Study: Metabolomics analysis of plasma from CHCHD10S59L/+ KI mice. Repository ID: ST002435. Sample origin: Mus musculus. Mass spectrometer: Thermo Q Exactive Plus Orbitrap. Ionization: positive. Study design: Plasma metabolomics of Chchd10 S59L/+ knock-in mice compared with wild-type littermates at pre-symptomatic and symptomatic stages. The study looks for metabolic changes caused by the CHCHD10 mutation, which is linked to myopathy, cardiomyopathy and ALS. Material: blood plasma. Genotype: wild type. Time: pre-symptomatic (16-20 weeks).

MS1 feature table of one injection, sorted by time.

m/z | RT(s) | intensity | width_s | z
559.297 | 880 | 3.1e5 | 7 | 2
203.151 | 881 | 2.0e6 | 5 | 1
558.796 | 882 | 4.5e5 | 8 | -
70.066 | 882 | 4.1e5 | 13 | -
162.113 | 887 | 3.8e5 | 1 | -
393.712 | 889 | 3.6e5 | 5 | 2
309.167 | 896 | 4.8e5 | 12 | -
61.041 | 897 | 5.7e5 | 50 | -
104.108 | 897 | 9.0e5 | 3 | 1
162.113 | 897 | 4.1e5 | 2 | 1
60.045 | 899 | 5.0e5 | 106 | -
191.139 | 900 | 5.4e5 | 5 | 1
393.711 | 900 | 5.3e5 | 7 | 2
124.087 | 901 | 9.6e5 | 17 | 1
70.066 | 903 | 4.1e5 | 89 | -
125.987 | 903 | 3.3e5 | 123 | -
102.092 | 903 | 3.3e5 | 31 | 1
72.082 | 903 | 6.1e5 | 133 | -
393.711 | 910 | 3.8e5 | 4 | 2
496.341 | 911 | 3.3e5 | 2 | -
104.108 | 912 | 9.7e5 | 2 | 1
162.113 | 912 | 5.1e5 | 2 | 1
385.714 | 917 | 8.4e5 | 7 | 2
104.108 | 917 | 1.1e6 | 2 | -
162.113 | 917 | 5.3e5 | 2 | -
405.711 | 920 | 3.8e5 | 5 | 2
124.087 | 923 | 3.6e5 | 149 | 1
104.108 | 924 | 1.4e6 | 3 | 1
162.113 | 924 | 6.4e5 | 3 | 1
385.714 | 926 | 5.8e5 | 4 | 2
100.076 | 926 | 3.4e5 | 109 | 1
114.092 | 927 | 4.8e5 | 74 | -
102.056 | 928 | 6.8e5 | 38 | 1
496.341 | 931 | 3.9e5 | 1 | -
104.108 | 932 | 8.1e5 | 3 | 1
162.113 | 932 | 3.5e5 | 3 | -
102.092 | 936 | 3.3e5 | 17 | -
104.108 | 937 | 7.8e5 | 2 | 1
162.113 | 937 | 3.6e5 | 2 | -
404.176 | 938 | 6.2e5 | 5 | 1
